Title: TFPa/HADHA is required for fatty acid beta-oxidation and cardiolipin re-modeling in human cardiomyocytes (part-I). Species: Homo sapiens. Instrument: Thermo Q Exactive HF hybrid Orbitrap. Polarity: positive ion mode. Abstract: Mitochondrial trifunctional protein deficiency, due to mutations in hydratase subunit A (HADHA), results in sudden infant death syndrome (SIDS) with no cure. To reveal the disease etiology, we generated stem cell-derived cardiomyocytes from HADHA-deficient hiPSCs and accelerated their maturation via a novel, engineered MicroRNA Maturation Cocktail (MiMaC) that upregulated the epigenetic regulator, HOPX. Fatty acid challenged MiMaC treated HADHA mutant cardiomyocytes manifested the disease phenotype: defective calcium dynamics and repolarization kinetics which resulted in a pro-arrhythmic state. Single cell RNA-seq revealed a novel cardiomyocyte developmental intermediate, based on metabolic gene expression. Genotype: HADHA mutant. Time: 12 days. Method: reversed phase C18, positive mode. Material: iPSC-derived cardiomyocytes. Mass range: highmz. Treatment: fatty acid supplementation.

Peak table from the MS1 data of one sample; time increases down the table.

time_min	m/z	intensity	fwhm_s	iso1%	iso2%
10.79	1824.4917	2.0e5	5	-	-
10.79	1850.5078	1.7e5	4	154	-
10.79	1784.5197	1.2e5	4	-	-
10.79	1503.4078	1.2e5	4	50	-
10.79	1772.5712	9.3e4	4	-	-
10.79	1883.4575	8.4e4	2	77	60
10.79	1834.5348	7.4e4	7	125	71
10.79	1671.4839	5.4e4	3	-	-
10.79	1860.5479	4.7e4	4	-	-
10.79	1882.4553	4.2e4	5	-	-
10.79	1475.0662	4.1e4	2	61	-
10.79	1908.4702	6.3e4	4	115	-
10.79	1808.5250	1.0e5	6	112	76
10.80	1878.5285	1.2e5	7	74	-
10.80	1696.4978	1.0e5	4	-	-
10.80	1910.4735	8.0e4	3	69	61
10.81	1894.6034	2.7e5	7	-	-
10.81	1722.5133	2.0e5	4	124	-
10.81	1876.5225	7.8e4	7	160	-
10.81	1774.5468	2.8e5	4	121	-
10.81	1748.5295	2.7e5	4	129	-
10.81	1800.5684	1.8e5	5	108	-
10.81	1697.4999	1.3e5	5	-	-
10.81	1823.5896	8.7e4	8	-	-
10.81	1890.6523	7.3e4	6	-	-
10.81	1730.5315	7.0e4	4	-	-
10.81	1937.4884	5.5e4	5	71	58
10.81	1298.0497	5.0e4	4	-	-
10.81	1798.5902	4.1e4	2	-	-
10.83	1728.5256	8.0e4	4	114	-
10.83	1880.5336	4.6e4	5	-	-
10.83	1584.3880	4.2e4	5	142	-
10.83	1895.6060	3.2e5	7	-	-
10.83	1822.5846	2.8e5	8	-	-
10.83	1755.5372	1.4e5	8	74	35
10.83	1920.6212	1.2e5	6	119	-
10.83	1826.5687	8.9e4	2	-	-
10.83	1672.4971	6.1e4	5	-	-
10.83	1936.4891	5.5e4	6	-	-
10.83	1946.6383	4.7e4	8	-	-
10.83	1610.4026	4.5e4	3	119	80
10.83	1857.5887	4.3e4	6	-	-
10.83	1299.0515	4.2e4	4	48	-
10.83	1798.5611	4.0e4	3	101	-
10.85	1674.5017	4.6e4	5	-	-
10.87	1673.4997	6.8e4	5	-	-
10.87	1701.5237	4.3e4	5	-	-
10.87	1902.5391	9.5e4	4	150	-
10.87	1862.5586	4.6e4	9	-	-
10.88	1839.6322	6.9e5	6	131	89
10.88	1816.6333	1.9e5	3	24	-
10.88	1868.6462	1.5e5	1	-	-
10.88	1698.5099	1.3e5	9	119	74
10.88	1947.6414	7.2e4	8	-	-
10.88	1733.5480	5.8e4	6	-	-
10.88	1960.4986	4.4e4	5	135	-
10.89	1724.5267	2.4e5	7	124	76
10.89	1759.5713	1.8e5	3	115	-
10.89	1861.5587	5.9e4	10	-	-
10.90	1866.6514	6.4e5	7	63	-
10.90	1785.5867	3.8e5	4	123	-
10.90	1752.5518	3.4e5	4	40	41
10.90	1930.5629	1.1e5	5	71	-
10.90	1928.5568	8.1e4	6	-	-
10.90	1745.5899	7.6e4	5	-	-
10.90	1775.5786	6.9e4	3	-	-
10.90	1734.5594	6.3e4	4	-	-
10.90	1720.5771	5.9e4	4	90	62
10.90	1989.5231	5.0e4	7	82	51
10.90	1810.5892	4.5e4	6	-	-
10.90	1886.5755	4.4e4	8	98	-
10.91	1782.5501	1.6e5	6	47	-
10.91	1894.6556	7.0e4	1	-	-
10.92	1776.5607	5.5e5	5	121	78
10.92	1865.6486	4.8e5	7	-	-
10.92	1750.5445	4.1e5	6	130	-
10.92	1802.5752	4.1e5	7	107	69
10.92	1806.5662	2.9e5	5	110	75
10.92	1811.6036	2.9e5	4	116	-
10.92	1780.5464	2.6e5	5	106	-
10.92	1833.5895	2.3e5	5	60	29
10.92	1894.6798	1.3e5	4	-	-
10.92	1929.5621	1.2e5	7	-	-
10.92	1746.5942	8.7e4	6	77	-
10.92	1771.6070	8.6e4	5	129	75
10.92	1988.5240	6.7e4	7	-	-
10.92	1797.6230	6.2e4	6	-	-
10.92	1901.6369	6.0e4	5	-	-
10.92	1691.5457	6.0e4	3	105	79
10.92	1954.5769	6.0e4	6	134	-
10.92	1837.6267	5.7e4	3	-	-
10.92	1717.5573	5.6e4	3	102	-
10.92	1712.5200	5.5e4	3	94	-
10.92	1682.5177	5.2e4	4	116	68
10.92	1708.5381	4.6e4	5	-	-
10.92	1932.5647	4.4e4	6	-	-
10.92	1686.5010	4.2e4	4	105	47
10.92	1913.5903	4.1e4	7	60	-
10.94	1920.6694	5.1e4	3	-	-
10.95	1922.6335	5.1e5	6	135	94
10.95	1891.6647	3.2e5	6	133	87
10.95	1828.5882	2.8e5	7	74	-
10.95	1852.5938	1.9e5	4	-	-
10.95	1832.5869	1.8e5	5	-	-
10.95	1948.6505	1.5e5	8	122	80
10.95	1917.6802	1.2e5	5	135	98
10.95	1956.5830	7.7e4	6	66	-
10.95	1858.6058	7.5e4	5	121	87
10.95	1798.6288	7.0e4	5	63	-
10.95	1878.6153	6.5e4	8	155	-
10.97	1853.5964	2.3e5	5	78	-
10.99	1826.5770	2.0e5	5	125	-
10.99	1775.5479	6.9e4	4	-	-
11.00	1774.5374	4.6e4	5	-	-
11.02	1325.0698	4.4e4	7	-	-
11.02	1572.4296	7.9e4	4	151	-
11.03	1974.6682	5.3e4	4	-	-
11.03	1951.6617	5.8e4	8	-	-
11.03	1976.6748	5.4e4	4	-	-
11.04	1975.6712	8.9e4	4	-	-
11.04	1906.6433	4.3e4	3	-	-
11.04	1855.6098	1.2e5	7	66	31
11.04	1880.6202	8.2e4	7	89	57
11.04	1324.0668	5.0e4	6	-	-
11.06	1768.5507	1.9e5	1	136	-
11.06	1830.6009	1.4e5	3	65	-
11.07	1847.6039	5.9e5	4	-	-
11.07	1794.5665	5.8e5	2	137	-
11.08	1820.5821	6.4e5	3	128	-
11.08	1778.5757	4.7e5	4	-	-
11.08	1815.6353	2.9e5	3	122	-
11.08	1804.5853	2.9e5	4	114	-
11.08	1789.6160	2.8e5	2	138	-
11.08	1841.6483	1.6e5	4	135	-
11.08	1750.5421	1.4e5	3	121	-
11.08	1868.6648	1.2e5	4	-	-
11.08	1763.5970	9.4e4	3	112	-
11.08	1808.5927	8.4e4	3	109	86
11.08	1782.5797	7.9e4	4	76	59
11.08	1274.0487	7.2e4	3	83	39
11.08	1894.6786	7.1e4	5	-	-
11.08	1835.6054	6.1e4	3	-	-
11.08	1724.5279	4.8e4	3	99	-
11.09	1887.4877	6.6e4	4	-	-
11.10	1734.5096	4.7e4	3	120	85
11.10	1779.5798	5.0e5	8	-	-
11.10	1692.5227	4.0e5	4	108	68
11.10	1828.5189	2.2e5	5	-	-
11.10	1786.5409	1.7e5	5	110	-
11.10	1812.5533	1.6e5	5	-	-
11.10	1802.4896	1.1e5	4	146	-
11.10	1766.8939	8.4e4	5	-	-
11.10	1772.8535	7.6e4	5	-	-
11.10	1744.8281	6.7e4	5	125	82
11.10	1864.5720	6.3e4	1	-	-
11.10	1895.6806	6.0e4	5	-	-
11.10	1890.4858	5.5e4	1	68	-
11.10	1687.5690	3.1e5	4	115	80
11.10	1801.6140	2.4e5	5	23	-
11.10	1760.5292	1.0e5	5	152	93
11.10	1770.8484	9.2e4	5	-	-
11.10	1771.7896	1.5e5	2	-	-
11.10	1832.5149	9.7e4	4	-	-
11.10	1740.8141	9.4e4	3	-	-
11.10	1858.5426	9.4e4	4	-	-
11.10	1862.4673	4.8e4	4	-	-
11.10	1739.8688	4.7e4	2	137	-
11.11	1867.6542	5.8e4	3	-	-
11.12	1888.4853	7.4e4	6	-	-
11.13	1669.5552	4.9e4	2	-	-
11.13	1886.4780	4.3e4	7	-	-
11.13	1816.6188	4.3e4	2	-	-
11.13	1829.5249	3.3e5	5	88	-
11.13	1854.5402	1.9e5	5	173	-
11.13	1788.5481	1.6e5	5	36	-
11.13	1771.8500	1.2e5	5	-	-
11.13	1838.5619	1.2e5	5	100	79
11.13	1880.5575	1.1e5	6	146	-
11.13	1797.8082	1.1e5	5	-	-
11.13	1670.5565	8.1e4	2	20	-
11.13	1750.6048	7.8e4	2	-	-
11.13	1865.5735	6.7e4	4	84	-
11.13	1792.9164	5.9e4	5	-	-
11.13	1796.8666	5.8e4	3	130	-
11.13	1859.5523	4.6e4	4	-	-
11.13	1946.4418	4.3e4	3	100	56
11.14	1843.6614	5.0e5	5	110	69
11.14	1723.5879	1.5e5	5	40	-
11.14	1813.5569	1.5e5	5	73	32
11.14	1695.5728	1.5e5	2	118	80
11.14	1674.5127	9.8e4	3	123	75
11.14	1889.4860	5.8e4	3	-	-
11.14	1907.5750	5.2e4	5	142	-
11.14	1912.4986	4.9e4	4	155	-
11.15	1700.5300	3.2e5	4	121	71
11.15	1941.5197	4.4e4	4	89	-
11.17	1726.5450	4.6e5	4	123	75
11.17	1940.5206	5.9e4	7	-	-
11.17	1752.5608	4.6e5	4	117	-
11.17	1804.5955	2.3e5	4	-	-
11.17	1831.6155	1.8e5	4	-	-
11.17	1300.0640	7.8e4	3	97	40
11.17	1683.5222	4.5e4	2	-	-
11.18	1588.4200	1.8e5	3	109	61
11.18	1614.4355	1.5e5	3	109	69
11.18	1562.4045	1.5e5	3	128	62
11.18	1830.6109	1.3e5	3	-	-
11.18	1536.3876	9.6e4	3	109	67
11.18	1544.3932	4.6e4	3	123	-
11.18	1518.3745	4.5e4	2	124	-
11.20	1354.2369	2.4e5	3	97	46
11.20	1349.2818	1.6e5	3	106	52
11.20	1406.2677	2.1e5	3	100	53
11.20	1980.8375	7.0e4	3	158	-
11.21	1328.2210	5.6e5	4	96	52
11.21	1432.2830	4.4e5	4	108	62
11.21	1323.2661	3.7e5	4	98	48
11.21	1401.3129	1.7e5	3	108	58
11.21	1640.4506	7.9e4	5	114	71
11.21	1358.2687	6.9e4	4	106	55
11.21	1427.3281	4.2e5	4	106	64
11.21	1306.2396	7.3e4	4	103	56
11.22	1685.5347	4.3e4	4	-	-
11.23	1494.3770	1.3e5	3	103	58
11.23	1430.3399	1.2e5	4	-	-
11.23	1468.3616	5.9e4	3	99	56
11.24	1666.4638	5.5e4	5	132	68
11.24	1676.5395	5.0e4	4	120	77
11.25	1520.3938	1.7e5	3	99	65
11.25	1710.5384	5.5e4	7	147	-
11.25	1900.6499	4.2e5	4	132	92
11.25	1874.6337	4.2e5	9	139	91
11.25	1729.5643	3.9e5	4	59	27
11.25	1832.6232	3.8e5	5	112	72
11.25	1655.5799	2.3e5	3	112	64
11.25	1634.5192	2.3e5	4	117	66
11.25	1546.4089	2.1e5	3	110	64
11.25	1926.6663	2.0e5	5	150	107
11.25	1775.6384	1.9e5	4	133	95
11.25	1572.4249	1.8e5	4	117	66
11.25	1703.5485	1.7e5	4	70	28
11.25	1801.6542	1.6e5	4	125	81
11.25	1647.4473	1.6e5	3	127	109
11.25	1749.6227	1.4e5	3	126	95
11.25	1895.6966	1.2e5	4	131	82
11.25	1869.6813	1.2e5	3	141	91
11.25	1646.4459	9.5e4	3	-	-
11.25	1629.5640	7.8e4	3	128	70
11.25	1723.6079	7.1e4	4	128	81
11.25	1921.7114	6.0e4	4	149	102
11.26	1660.5346	6.4e5	4	116	66
11.26	1712.5655	5.5e5	4	111	70
11.26	1681.5953	2.7e5	4	126	75
11.26	1707.6116	1.7e5	4	127	72
11.26	1952.6825	7.8e4	6	-	-
11.26	1827.6700	6.1e4	4	-	-
11.26	1598.4403	4.3e4	5	-	-
11.27	1785.6019	4.2e4	8	-	-
11.27	1828.6745	6.2e4	5	72	-
11.27	1739.5843	1.7e5	5	48	27
11.27	1859.6430	1.5e5	6	-	-
11.27	1737.5689	1.4e5	5	-	-
11.27	1835.6348	1.2e5	5	63	-
11.27	1953.6858	1.2e5	6	-	-
11.27	1716.5695	9.9e4	5	70	-
11.27	1690.5636	9.5e4	4	43	13
11.27	1743.5827	6.8e4	5	-	-
11.27	1232.0414	5.3e4	5	82	39
11.27	1258.0565	5.0e4	6	94	-
11.27	1733.6282	4.7e4	4	79	-
11.27	1955.6937	4.6e4	5	-	-
11.27	1599.4439	4.4e4	5	60	-
11.27	1863.6428	4.3e4	5	-	-
11.28	1768.5944	4.2e4	6	94	-
11.29	1738.5786	1.9e5	5	-	-
11.29	1763.5866	1.3e5	5	-	-
11.29	1736.5641	1.2e5	5	-	-
11.29	1954.6887	8.1e4	6	-	-
11.29	1856.6239	7.5e4	7	150	-
11.29	1742.5808	6.6e4	5	-	-
11.29	1837.6266	6.3e4	5	-	-
11.29	1861.6503	4.6e4	6	-	-
11.30	1858.6373	1.6e5	6	-	-
11.30	1762.5835	1.0e5	5	-	-
11.30	1764.5912	1.0e5	5	56	28
11.30	1860.6478	9.5e4	6	-	-
11.30	1883.6461	6.6e4	7	-	-
11.30	1862.6438	4.2e4	6	-	-
11.31	1884.6546	6.7e4	7	85	-
11.31	1882.6435	4.9e4	7	-	-
11.31	1788.6019	4.5e4	7	122	-
11.40	1790.6132	4.2e4	10	106	73
11.43	1902.6643	6.1e4	3	130	-
11.43	1928.6850	4.1e4	4	151	-
11.43	1876.6425	5.7e4	2	144	-
11.43	1886.6726	5.7e4	5	-	-
11.44	1328.0977	7.9e4	6	-	-
11.44	1851.6318	5.8e4	3	-	-
11.46	1860.6610	1.6e5	3	116	76
11.46	1834.6405	3.0e5	4	124	79
11.46	1808.6244	3.0e5	5	117	71
11.46	1302.0815	1.4e5	6	93	42
11.46	1720.4645	7.4e4	3	134	-
11.46	1887.6777	5.9e4	4	75	-
11.46	1842.6126	5.8e4	4	109	80
11.46	1276.0658	5.4e4	6	-	-
11.46	1868.6202	4.6e4	4	98	88
11.46	1806.6209	4.3e4	4	129	-
11.46	1878.6645	5.3e5	5	125	83
11.46	1904.6790	1.8e5	6	121	82
11.46	1873.7102	1.8e5	4	138	85
11.46	1329.1001	7.1e4	6	56	22
11.47	1821.6802	6.9e5	3	131	90
11.47	1847.6947	4.1e5	3	133	87
11.47	1899.7277	5.6e4	4	137	88
11.47	1816.6170	5.5e4	8	121	95
11.47	1779.6510	5.0e4	3	-	-
11.47	1769.6490	4.8e5	3	117	74
11.47	1748.5875	2.1e5	4	122	76
11.47	1743.6335	9.7e4	3	130	78
11.47	1277.0696	5.4e4	6	-	-
11.49	1751.6060	7.7e4	4	-	-
11.49	1932.7078	4.9e4	6	-	-
11.49	1859.5684	4.6e4	2	-	-
11.50	1618.4671	4.5e5	4	115	69
11.50	1592.4513	2.4e5	3	110	66
11.50	1756.5939	2.0e5	3	128	83
11.50	1782.6084	1.9e5	6	128	81
11.50	1644.4818	1.7e5	5	113	64
11.50	1730.5769	1.4e5	3	111	71
11.50	1930.6967	6.4e4	7	116	-
11.50	1752.6314	4.7e4	4	64	32
11.55	1574.4409	2.3e5	2	114	-
11.55	1548.4224	1.7e5	2	117	70
11.55	1600.4574	7.5e4	3	113	-
11.55	1670.4961	7.5e4	6	124	82
11.56	1697.5135	7.1e4	2	-	-
11.56	1557.2588	5.0e4	1	-	-
11.56	1469.0209	4.1e4	1	-	-
11.56	1494.2688	3.2e5	2	119	103
11.56	1437.5291	1.4e5	1	-	-
11.56	1505.3022	1.0e5	1	61	-
11.56	1521.2920	9.3e4	1	99	40
11.56	1463.3344	6.5e4	2	-	-
11.56	1442.3291	6.0e4	3	-	-
11.56	1421.3533	5.7e4	2	-	-
11.56	1215.0045	5.0e4	1	56	-
11.56	1436.0418	6.3e4	2	-	-
11.58	1455.2912	8.7e4	3	-	-
11.59	1457.3716	2.2e5	2	-	-
11.60	1452.2910	3.1e5	1	110	59
11.60	1433.1947	3.0e5	2	-	-
11.60	1436.1020	2.2e5	6	83	-
11.60	1433.6346	1.9e5	4	-	-
11.60	1787.1305	7.7e4	2	83	-
11.60	1432.5315	5.3e5	4	-	-
11.60	1432.0923	3.5e5	4	-	-
11.60	1545.4813	2.6e5	1	-	-
11.60	1877.7000	1.9e5	2	121	40
11.61	1571.5012	2.8e5	4	117	65
11.61	1458.3779	2.7e5	1	60	-
11.61	1430.3684	1.8e5	3	-	-
11.61	1787.6406	1.5e5	2	-	-
11.62	1574.5152	5.1e4	3	-	-
11.63	1546.4900	2.7e5	3	65	-
11.63	1433.1945	2.2e5	2	-	-
11.63	1437.1035	1.6e5	3	-	-
11.63	1602.4697	1.5e5	1	-	-
11.63	1795.4891	1.3e5	2	-	-
11.63	1419.3506	1.1e5	3	-	-
11.63	1368.7074	8.4e4	2	-	-
11.63	1797.4771	1.6e5	3	-	-
11.63	1800.4854	1.1e5	1	-	-
11.63	1712.6474	1.1e5	2	-	-
11.63	1711.6354	4.4e4	1	-	-
11.65	1550.4399	5.0e5	5	109	59
11.65	1494.2697	3.1e5	3	-	-
11.65	1798.4822	1.2e5	2	74	-
11.65	1716.5900	1.1e5	3	105	96
11.65	1794.4884	8.0e4	2	-	-
11.65	1515.2449	5.1e4	2	-	-
11.65	1405.3419	3.3e5	4	112	62
11.65	1496.2757	3.2e5	2	65	-
11.65	1796.4826	1.8e5	3	-	-
11.65	1603.4783	1.6e5	3	71	-
11.65	1691.5783	1.2e5	2	-	-
11.65	1504.2999	1.0e5	2	127	-
11.65	1521.2914	8.8e4	3	-	-
11.66	1743.6178	5.2e4	3	-	-
11.66	1628.4798	4.6e4	3	-	-
11.66	1523.2957	4.3e4	2	-	-
11.66	1408.3520	6.2e4	3	-	-
11.66	1692.5933	5.0e4	2	-	-
11.67	1411.3011	2.0e5	3	54	23
11.67	1483.3931	7.9e4	3	110	68
11.67	1690.5866	6.8e4	2	-	-
11.67	1463.3346	4.8e4	2	65	-
11.67	1490.3534	4.7e4	3	-	-
11.67	1488.3436	8.5e4	3	-	-
11.67	1605.4850	4.1e4	2	-	-
